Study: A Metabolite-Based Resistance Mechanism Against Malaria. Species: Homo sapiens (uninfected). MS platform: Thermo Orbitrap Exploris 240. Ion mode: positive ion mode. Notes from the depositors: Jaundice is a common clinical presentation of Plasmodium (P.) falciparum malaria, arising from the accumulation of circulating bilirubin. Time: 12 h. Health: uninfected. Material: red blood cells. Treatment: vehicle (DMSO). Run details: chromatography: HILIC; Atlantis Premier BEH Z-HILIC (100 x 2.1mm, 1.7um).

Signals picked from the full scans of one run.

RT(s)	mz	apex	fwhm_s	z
428	118.075	1.5e5	7	-
428	160.034	1.4e5	7	-
428	283.132	7.2e4	8	-
428	316.072	7.2e4	6	-
428	176.008	7.1e4	9	-
429	203.223	5.8e5	8	1
429	116.068	2.7e5	4	-
429	116.073	2.7e5	6	-
429	601.318	1.6e5	6	1
429	263.082	6.6e4	5	-
430	114.066	2.4e5	75	-
430	494.811	3.8e5	6	-
430	375.321	1.1e5	17	-
430	228.159	1.0e5	10	-
431	130.159	3.2e5	32	-
431	83.060	2.1e5	11	-
431	241.147	8.7e4	38	-
432	188.128	5.1e5	6	-
432	113.107	4.1e5	4	1
432	241.148	1.1e5	9	-
433	170.117	5.5e5	4	-
433	100.112	1.7e5	92	-
433	102.091	7.2e4	5	-
435	130.159	3.1e5	4	-
435	162.107	2.0e5	10	-
435	84.911	1.3e5	4	-
435	162.106	9.4e4	10	-
436	194.117	5.0e5	18	-
436	88.075	2.8e5	4	-
436	114.091	1.4e5	37	-
436	86.096	1.4e5	45	-
436	166.086	8.8e4	17	-
436	162.121	7.0e4	7	-
437	64.016	2.0e5	32	-
437	240.180	1.5e5	18	1
437	190.143	1.2e5	6	-
437	217.104	9.3e4	26	-
438	130.159	3.2e5	13	1
438	210.196	6.8e4	65	-
439	162.108	4.1e5	8	1
439	115.123	3.4e5	11	-
439	88.075	2.6e5	18	-
439	176.128	1.7e5	11	-
439	162.118	1.4e5	8	-
439	162.104	7.9e4	8	-
440	184.094	5.3e5	10	1
440	194.117	4.9e5	4	-
440	162.109	4.2e5	6	1
440	200.068	2.7e5	10	-
440	164.119	1.5e5	9	-
440	284.206	1.2e5	74	-
440	143.154	1.2e5	29	-
440	69.045	7.0e4	21	-
441	139.123	3.5e5	78	-
441	117.138	1.1e5	24	-
441	189.123	1.1e5	12	-
441	163.118	8.2e4	6	-
442	113.107	4.4e5	18	-
442	165.058	1.1e5	8	-
442	214.143	9.7e4	14	-
442	195.123	2.9e5	8	-
442	184.180	1.9e5	35	-
442	74.098	7.6e4	12	-
443	115.123	3.4e5	7	1
443	215.139	3.2e5	7	1
443	102.128	1.8e5	70	-
443	143.081	7.0e4	9	-
444	305.148	3.2e5	5	1
444	125.938	1.6e5	7	-
444	182.165	1.2e5	36	1
444	116.107	7.0e4	35	-
445	194.117	5.0e5	8	-
445	72.081	2.8e5	8	-
445	83.060	2.0e5	27	-
445	157.133	7.3e4	43	-
445	127.935	7.1e4	8	-
446	258.899	7.1e4	4	-
446	144.138	6.8e4	39	-
447	103.039	6.1e5	3	1
447	246.016	3.9e5	6	-
447	248.013	1.7e5	6	-
447	368.219	1.6e5	10	1
447	189.052	1.1e5	11	-
448	118.086	4.9e5	6	-
448	233.078	3.9e5	11	1
448	79.989	3.3e5	3	-
448	102.091	3.1e5	6	-
448	230.151	1.5e5	6	-
448	85.028	1.4e5	5	-
448	246.108	9.3e4	6	-
449	140.995	3.2e5	5	-
449	124.922	3.0e5	3	-
449	371.255	7.1e4	8	-
449	336.795	6.7e4	5	-
450	190.143	3.1e5	6	-
450	202.143	3.1e5	9	-
450	321.130	2.0e5	13	-
450	284.029	1.5e5	4	-
450	289.141	8.4e4	11	-
450	459.307	7.8e4	17	1
451	156.042	1.2e5	11	-
451	357.239	6.7e4	11	1
451	409.183	6.7e4	8	-
451	503.333	6.6e4	14	1
452	188.101	4.1e5	7	-
452	165.054	1.5e5	8	-
452	347.182	7.1e4	19	-
453	257.992	5.1e5	13	1
453	84.911	4.2e5	4	-
453	116.070	2.6e5	12	-
453	264.013	1.2e5	13	-
453	365.157	8.7e4	14	-
453	302.987	9.8e4	7	-
454	81.988	1.5e5	7	-
454	60.304	1.3e5	5	-
455	192.122	1.7e5	6	-
455	206.878	1.1e5	14	-
457	122.921	2.8e5	4	-
457	358.834	2.1e5	24	-
457	112.895	2.0e5	19	-
457	338.039	1.9e5	5	-
457	425.915	1.3e5	11	-
457	122.920	1.2e5	4	-
457	124.928	1.2e5	6	-
457	341.954	1.0e5	10	-
458	300.084	3.6e5	5	1
458	81.988	2.3e5	11	-
458	442.795	1.8e5	26	-
458	206.893	1.2e5	14	-
458	292.833	7.9e4	12	-
458	259.991	7.8e4	11	-
459	230.078	5.8e5	6	-
459	290.832	1.7e5	7	-
459	837.593	1.4e5	13	-
459	797.614	1.4e5	10	-
459	836.594	8.2e4	12	-
459	444.793	8.0e4	24	-
459	509.876	7.7e4	13	-
459	448.740	7.3e4	13	-
459	270.855	6.3e4	28	-
460	290.857	3.8e5	10	-
460	290.836	3.4e5	10	-
460	182.057	2.2e5	6	-
460	144.102	1.8e5	5	-
460	206.892	1.8e5	10	-
460	458.790	8.3e4	5	-
460	296.841	7.9e4	11	-
460	528.754	7.8e4	19	-
460	463.769	7.6e4	7	-
460	354.816	7.5e4	20	-
460	114.893	6.6e4	16	-
461	294.849	2.0e5	9	-
461	753.632	1.1e5	7	1
461	104.070	9.3e4	21	-
461	374.823	6.7e4	6	-
462	714.649	5.0e5	9	1
462	274.873	4.7e5	27	-
462	60.304	4.2e5	9	-
462	798.610	3.3e5	9	1
462	214.084	3.0e5	5	-
462	126.920	2.4e5	11	-
462	280.818	2.0e5	15	-
462	882.571	1.7e5	9	-
462	60.526	1.7e5	8	-
462	69.633	1.4e5	8	-
462	72.712	1.2e5	11	-
462	282.815	1.1e5	16	-
462	610.717	1.1e5	19	-
462	881.573	1.1e5	9	-
462	69.855	7.5e4	8	-
462	532.701	6.5e4	11	-
463	378.804	4.6e5	11	-
463	526.756	1.5e5	22	-
463	838.592	1.4e5	10	1
463	276.871	1.4e5	24	-
463	292.834	1.4e5	8	-
463	190.912	9.8e4	34	-
463	464.763	7.7e4	11	-
463	450.738	7.3e4	7	-
463	78.962	7.3e4	7	-
463	360.832	7.3e4	24	-
464	210.882	4.0e5	12	-
464	290.855	3.6e5	11	-
464	290.861	1.5e5	9	-
464	122.929	1.4e5	7	-
465	122.927	2.3e5	5	-
465	166.950	7.5e4	14	-
466	146.165	2.9e5	4	-
468	132.102	5.8e5	49	-
468	694.678	8.2e4	17	-
469	113.107	3.5e5	5	-
469	289.141	8.6e4	15	-
470	277.104	5.0e5	19	-
470	233.078	4.6e5	19	-
471	79.021	1.4e5	121	-
471	232.810	1.2e5	10	-
471	315.156	8.7e4	20	-
471	194.854	7.4e4	19	-
471	316.771	6.8e4	4	-
472	195.123	1.4e5	6	-
